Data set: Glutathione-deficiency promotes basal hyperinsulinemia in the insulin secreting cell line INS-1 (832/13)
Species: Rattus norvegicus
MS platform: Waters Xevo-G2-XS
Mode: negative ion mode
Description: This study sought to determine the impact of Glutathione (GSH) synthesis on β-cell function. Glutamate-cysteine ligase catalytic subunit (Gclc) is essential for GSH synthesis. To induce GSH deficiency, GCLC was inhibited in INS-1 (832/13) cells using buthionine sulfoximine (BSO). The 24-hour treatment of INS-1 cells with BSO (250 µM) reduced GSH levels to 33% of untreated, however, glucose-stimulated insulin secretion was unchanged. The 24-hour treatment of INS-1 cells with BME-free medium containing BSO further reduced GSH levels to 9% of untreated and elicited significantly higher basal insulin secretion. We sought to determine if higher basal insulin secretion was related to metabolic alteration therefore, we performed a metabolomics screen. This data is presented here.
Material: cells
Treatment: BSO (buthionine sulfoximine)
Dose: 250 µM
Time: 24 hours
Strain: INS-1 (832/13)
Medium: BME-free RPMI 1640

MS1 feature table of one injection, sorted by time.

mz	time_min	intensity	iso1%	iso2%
287.979	4.63	5.3e4	-	-
612.919	4.63	3.7e4	-	-
489.094	4.63	2.2e4	18	14
287.285	4.63	2.0e4	-	-
775.890	4.63	1.9e4	20	53
614.914	4.63	1.5e4	-	-
449.947	4.63	1.0e4	-	-
307.084	4.63	5.1e4	9	-
399.061	4.63	2.9e4	18	-
384.067	4.63	1.9e4	-	-
306.089	4.63	1.0e4	-	-
328.106	4.63	8.6e3	-	-
385.065	4.63	6.3e3	-	-
710.893	4.63	5.2e3	-	-
533.908	4.63	5.1e3	-	-
323.045	4.64	4.4e4	-	-
293.035	4.64	3.3e4	-	-
311.014	4.64	2.0e4	-	-
547.924	4.64	1.4e4	-	-
443.121	4.64	1.1e4	-	-
645.901	4.64	5.8e3	-	-
482.928	4.64	1.4e4	14	28
113.023	4.64	1.0e4	-	-
580.907	4.64	7.3e3	17	-
468.914	4.64	6.7e3	-	-
221.985	4.65	4.5e4	-	-
281.041	4.65	3.6e4	-	-
417.938	4.65	2.1e4	-	-
263.063	4.65	2.0e4	-	-
207.967	4.65	1.3e4	-	-
142.974	4.65	1.2e4	-	-
515.912	4.65	1.1e4	13	33
539.988	4.65	1.1e4	-	-
403.921	4.65	9.8e3	-	-
501.897	4.65	5.4e3	-	-
391.127	4.65	5.0e3	-	-
319.961	4.65	5.0e3	-	-
280.043	4.65	2.8e4	-	-
352.942	4.65	2.1e4	9	23
474.996	4.65	1.5e4	16	-
254.967	4.65	1.3e4	-	-
251.104	4.65	1.1e4	-	-
338.929	4.65	1.0e4	-	-
450.920	4.65	9.3e3	-	-
460.979	4.65	8.9e3	17	26
572.972	4.65	7.9e3	20	-
597.048	4.65	7.0e3	32	38
226.048	4.65	5.2e3	-	-
616.012	4.65	5.1e3	28	37
558.956	4.65	4.9e3	-	-
200.033	4.66	6.4e4	-	-
581.176	4.66	5.5e4	19	23
271.407	4.66	3.8e4	-	-
524.115	4.66	3.8e4	17	24
510.103	4.66	2.3e4	17	-
303.079	4.66	2.2e4	-	-
589.112	4.66	2.2e4	22	29
532.053	4.66	1.9e4	19	27
410.002	4.66	1.5e4	-	-
679.154	4.66	1.4e4	-	-
518.037	4.66	1.2e4	21	32
453.043	4.66	1.1e4	18	27
622.093	4.66	7.7e3	-	-
395.986	4.66	7.7e3	18	28
608.078	4.66	7.6e3	26	34
507.978	4.66	7.5e3	-	-
687.089	4.66	7.0e3	33	39
312.024	4.66	6.6e3	-	-
630.031	4.66	6.5e3	-	-
744.150	4.66	5.7e3	-	-
369.081	4.66	5.6e3	-	-
565.200	4.66	5.1e3	-	-
551.021	4.66	4.8e3	-	-
276.123	4.66	3.1e4	-	-
426.140	4.66	1.7e4	18	18
467.059	4.66	1.6e4	16	23
198.074	4.66	1.4e4	10	-
565.036	4.66	6.4e3	-	-
202.029	4.66	6.2e3	-	-
184.059	4.66	5.9e3	-	-
434.076	4.66	5.0e3	40	19
596.051	4.66	4.9e3	-	-
116.318	4.67	1.9e4	-	-
121.088	4.67	1.6e4	-	-
490.135	4.67	1.4e4	22	17
471.033	4.67	1.1e4	20	27
433.079	4.67	1.1e4	-	-
373.057	4.67	9.8e3	17	20
588.112	4.67	8.7e3	-	-
528.091	4.67	8.6e3	-	-
413.975	4.67	7.8e3	18	-
531.052	4.67	5.0e3	-	-
569.008	4.67	5.0e3	-	-
296.136	4.67	3.2e4	12	-
376.131	4.67	2.1e4	-	-
315.999	4.67	1.3e4	11	15
433.075	4.67	1.0e4	-	-
161.045	4.67	7.5e3	-	-
264.027	4.68	5.9e4	-	-
323.043	4.68	5.2e4	14	-
365.054	4.68	4.4e4	-	-
293.033	4.68	3.5e4	14	-
319.126	4.68	1.2e4	17	-
305.034	4.68	1.2e4	-	-
443.121	4.68	6.7e3	26	-
656.084	4.68	5.3e3	40	-
562.067	4.68	4.9e3	32	29
189.096	4.69	1.5e4	-	-
163.039	4.70	6.1e4	-	-
180.311	4.70	5.6e4	-	-
399.297	4.70	3.4e4	5	-
119.048	4.70	2.6e4	-	-
421.077	4.70	1.8e4	19	10
408.125	4.70	1.0e4	15	-
253.997	4.70	7.9e3	-	-
93.033	4.70	7.0e3	-	-
399.461	4.70	7.0e3	-	-
262.068	4.70	9.6e3	-	-
188.092	4.70	7.3e3	-	-
327.062	4.70	6.4e3	-	-
202.047	4.70	5.0e3	-	-
262.071	4.71	9.8e3	-	-
207.100	4.71	8.3e3	-	-
254.000	4.71	5.9e3	-	-
384.068	4.71	5.8e4	-	-
481.156	4.71	1.4e4	18	19
386.065	4.71	6.8e3	18	-
319.074	4.71	5.3e3	18	-
303.108	4.72	2.4e4	18	-
385.066	4.72	1.1e4	-	-
203.082	4.72	7.4e3	20	-
281.106	4.72	7.0e3	-	-
322.047	4.72	5.1e3	-	-
424.151	4.72	1.4e4	20	-
255.232	4.72	6.1e3	-	-
120.047	4.73	3.7e4	-	-
465.185	4.73	5.6e3	24	-
196.061	4.73	2.0e4	14	-
465.179	4.73	6.4e3	21	-
187.040	4.73	5.5e3	-	-
276.076	4.74	8.1e3	-	-
348.099	4.74	6.4e3	-	-
289.075	4.74	6.1e3	-	-
277.073	4.75	3.7e4	-	-
349.094	4.75	2.8e4	14	-
313.119	4.75	1.1e4	21	-
276.079	4.75	8.0e3	-	-
337.094	4.75	4.8e3	-	-
247.061	4.75	6.8e3	-	-
401.076	4.76	2.1e4	20	8
333.048	4.76	5.3e3	-	-
367.456	4.77	5.0e4	-	-
237.090	4.77	2.8e4	-	-
368.465	4.77	1.4e4	-	-
186.092	4.77	1.1e4	-	-
144.081	4.77	9.5e3	12	-
325.090	4.77	4.9e3	-	-
229.144	4.78	8.1e3	-	-
373.126	4.78	6.9e3	-	-
347.065	4.78	1.3e4	-	-
493.121	4.78	8.2e3	-	-
388.097	4.78	7.4e3	-	-
291.005	4.78	5.7e3	-	-
331.088	4.79	2.8e4	14	-
306.087	4.79	2.4e4	-	-
477.146	4.79	1.7e4	22	-
214.071	4.79	1.4e4	-	-
454.133	4.79	9.3e3	22	-
518.125	4.79	6.7e3	23	-
470.110	4.79	5.2e3	19	-
372.120	4.79	2.6e4	-	-
365.133	4.79	5.8e3	-	-
408.089	4.81	9.2e3	31	18
613.056	4.81	6.3e3	29	18
128.785	4.81	4.2e4	-	-
133.050	4.81	1.6e4	-	-
597.082	4.81	8.1e3	27	12
446.056	4.81	8.1e3	18	15
430.082	4.82	1.8e4	18	-
279.362	4.82	1.6e4	-	-
210.037	4.82	1.6e4	-	-
248.973	4.82	8.2e3	-	-
284.077	4.82	5.4e3	-	-
313.044	4.83	5.5e3	-	-
146.045	4.83	2.1e4	8	-
297.070	4.84	4.3e4	-	-
275.032	4.84	9.3e3	-	-
464.168	4.84	6.8e3	-	-
491.168	4.84	6.0e3	35	-
404.090	4.85	5.7e4	12	-
114.055	4.85	2.8e4	6	-
443.164	4.85	1.5e4	-	-
141.016	4.85	1.3e4	-	-
353.132	4.85	1.0e4	-	-
119.071	4.85	4.8e3	-	-
322.070	4.85	4.4e4	-	-
130.086	4.85	3.2e4	7	-
552.219	4.85	2.4e4	-	-
202.107	4.85	7.8e3	-	-
400.063	4.85	4.8e3	-	-
573.224	4.86	7.9e3	-	-
644.264	4.86	7.3e3	-	-
498.687	4.86	6.8e3	-	-
600.227	4.86	6.1e3	-	-
671.263	4.86	6.0e3	-	-
490.185	4.86	5.7e3	-	-
538.224	4.86	5.0e3	-	-
335.070	4.86	3.0e4	11	12
564.224	4.86	2.8e4	24	9
1033.310	4.86	2.2e4	36	32
735.259	4.86	2.1e4	43	37
603.236	4.86	1.5e4	32	10
541.208	4.86	1.4e4	24	10
1049.284	4.86	9.8e3	41	40
516.145	4.86	8.4e3	-	-
526.219	4.86	5.8e3	-	-
321.054	4.86	5.6e3	-	-
597.295	4.86	4.7e3	-	-
560.209	4.86	4.7e3	-	-
773.227	4.87	2.8e4	30	25
789.203	4.87	5.8e3	35	35
515.143	4.88	5.3e4	-	-
588.208	4.88	8.1e3	26	-
350.108	4.88	5.9e3	18	-
513.374	4.88	1.0e4	-	-
79.956	4.89	3.5e4	-	-
244.621	4.89	1.3e4	-	-
207.079	4.90	5.6e4	7	5
193.064	4.90	4.3e4	8	5
475.411	4.90	4.1e4	7	-
235.077	4.90	3.9e4	12	-
242.624	4.90	3.7e4	-	-
475.588	4.90	1.3e4	18	-
243.697	4.90	1.0e4	-	-
475.693	4.90	6.3e3	-	-
191.049	4.90	4.8e3	-	-
242.828	4.90	4.0e4	-	-
106.980	4.90	7.7e3	-	-
177.034	4.90	6.1e3	-	-
181.995	4.92	4.0e4	7	9
757.532	4.93	5.4e4	-	-
499.582	4.93	2.6e4	-	-
562.116	4.93	2.4e4	-	-
1181.343	4.93	3.2e4	-	-
295.049	4.93	2.7e4	-	-
462.187	4.93	2.6e4	-	-
601.154	4.93	1.3e4	-	-
297.045	4.93	8.5e3	-	-
130.086	4.93	5.5e3	-	-
1003.267	4.94	6.5e4	32	-
307.077	4.94	4.4e4	-	-
401.300	4.94	4.1e4	-	-
505.082	4.94	2.1e4	14	-
423.079	4.94	1.7e4	-	-
341.076	4.94	1.7e4	-	-
376.151	4.94	1.5e4	-	-
931.152	4.94	1.5e4	-	-
257.057	4.94	1.2e4	-	-
683.163	4.94	9.8e3	-	-
374.142	4.94	7.9e3	-	-
1191.230	4.94	7.4e3	-	-
491.063	4.94	4.7e3	-	-
483.322	4.94	4.7e4	-	-
565.344	4.94	4.2e4	-	-
587.084	4.94	1.5e4	21	-
669.088	4.94	1.3e4	-	-
671.065	4.94	1.0e4	-	-
1096.159	4.94	5.8e3	-	-
917.079	4.95	4.7e4	26	-
999.086	4.95	4.6e4	25	-
835.077	4.95	4.3e4	-	-
753.071	4.95	2.9e4	19	-
1153.208	4.95	1.8e4	-	-
647.365	4.95	1.2e4	-	-
751.090	4.95	7.3e3	-	-
413.002	4.95	6.1e3	-	-
1187.050	4.95	5.0e3	-	-
1081.089	4.95	4.5e4	31	-
1163.093	4.95	3.9e4	32	-
478.975	4.95	5.8e3	-	-
650.112	4.95	4.9e3	-	-
710.968	4.96	2.6e4	14	-
560.977	4.96	2.4e4	11	-
1158.966	4.96	1.6e4	32	-
1076.964	4.96	1.5e4	28	-
628.964	4.96	1.3e4	-	-
860.965	4.96	9.1e3	-	-
994.959	4.96	9.0e3	33	-
112.983	4.96	7.7e3	-	-
1062.949	4.96	5.9e3	-	-
696.950	4.96	5.6e3	-	-
642.981	4.96	5.9e4	14	5
792.972	4.96	3.4e4	18	8
427.018	4.96	2.8e4	13	-
59.014	4.96	2.0e4	-	-
1058.130	4.96	1.7e4	-	-
1008.974	4.96	1.6e4	29	22
577.003	4.96	1.0e4	-	-
1173.982	4.96	7.7e3	-	-
875.982	4.96	7.5e3	-	-
926.966	4.96	7.2e3	35	42
1144.947	4.96	5.7e3	-	-
1139.131	4.97	4.1e4	31	15
509.019	4.97	3.1e4	-	-
1090.977	4.97	2.5e4	-	-
263.013	4.97	9.3e3	-	-
276.991	4.98	7.1e4	-	-
956.979	4.98	4.2e4	21	-
1038.984	4.98	4.1e4	22	-
874.977	4.98	4.1e4	-	-
455.228	4.98	4.1e4	-	-
1120.987	4.98	3.4e4	25	-
1024.973	4.98	9.7e3	-	-
658.998	4.98	9.6e3	-	-
1106.969	4.98	8.2e3	-	-
1188.978	4.98	7.0e3	-	-
778.957	4.98	6.4e3	-	-
373.359	4.98	5.9e3	-	-
525.008	4.98	5.7e3	-	-
673.999	4.98	5.5e3	-	-
128.003	4.98	5.4e3	-	-
1026.000	4.98	4.8e3	-	-
194.988	4.98	1.2e4	-	-
890.993	4.98	9.1e3	-	-
362.981	4.99	5.4e3	-	-
1001.001	4.99	1.6e4	-	-
608.987	4.99	8.6e3	-	-
263.010	4.99	6.7e3	-	-
958.987	4.99	5.1e3	-	-
292.010	5.00	4.8e4	-	-
1168.990	5.00	9.6e3	37	-
622.030	5.00	7.0e3	-	-
537.131	5.00	6.2e3	-	-
444.982	5.00	5.0e3	-	-
936.996	5.00	1.4e4	-	-
1055.002	5.00	1.2e4	-	-
1040.979	5.00	7.1e3	-	-
944.014	5.01	7.0e3	35	-
511.022	5.01	5.5e3	-	-
388.226	5.02	5.0e4	-	-
388.389	5.02	1.9e4	-	-
306.202	5.02	1.5e4	-	-
293.011	5.02	1.0e4	-	-
223.292	5.02	9.2e3	-	-
526.986	5.03	7.9e3	-	-
1004.983	5.03	7.1e3	-	-
649.009	5.03	4.8e3	-	-
457.017	5.04	2.2e4	-	-
922.984	5.04	5.5e3	-	-
958.987	5.04	4.7e3	-	-
375.014	5.04	1.8e4	-	-
1184.017	5.04	6.4e3	-	-
1069.019	5.05	3.0e4	-	-
223.289	5.05	8.1e3	-	-
567.004	5.05	5.3e3	-	-
1054.003	5.05	3.3e4	-	-
362.979	5.05	5.0e3	-	-
1136.005	5.06	3.1e4	40	-
1019.003	5.06	1.7e4	31	-
1086.987	5.06	9.2e3	-	-
786.035	5.06	7.3e3	-	-
1179.028	5.07	7.0e4	-	-
672.992	5.07	5.3e4	15	-
590.994	5.07	4.6e4	-	-
616.019	5.07	3.9e4	-	-
783.309	5.07	3.8e4	-	-
534.016	5.07	3.6e4	-	-
698.024	5.07	3.4e4	-	-
754.994	5.07	3.4e4	16	-
836.998	5.07	3.0e4	19	-
919.002	5.07	2.7e4	31	-
1001.004	5.07	2.1e4	36	-
701.507	5.07	2.1e4	-	-
1083.009	5.07	2.1e4	32	-
1165.012	5.07	1.7e4	43	-
865.328	5.07	1.6e4	-	-
658.994	5.07	1.4e4	-	-
537.436	5.07	1.2e4	-	-
947.346	5.07	1.1e4	-	-
1184.012	5.07	7.7e3	-	-
593.019	5.07	7.6e3	-	-
890.990	5.07	7.5e3	-	-
1181.032	5.07	7.3e3	-	-
1106.968	5.07	6.6e3	-	-
1188.978	5.07	5.9e3	-	-
988.014	5.07	5.6e3	-	-
757.022	5.07	5.0e3	-	-
906.010	5.07	4.9e3	-	-
452.013	5.08	2.6e4	-	-
370.009	5.08	2.2e4	-	-
780.023	5.08	1.9e4	-	-
862.023	5.08	1.7e4	23	-
288.007	5.08	1.7e4	-	-
944.029	5.08	1.5e4	-	-
511.014	5.08	6.6e3	-	-
1004.994	5.08	6.4e3	49	-
123.999	5.08	5.8e3	-	-
206.001	5.08	5.7e3	-	-
602.001	5.08	5.2e3	-	-
1026.019	5.08	1.1e4	-	-
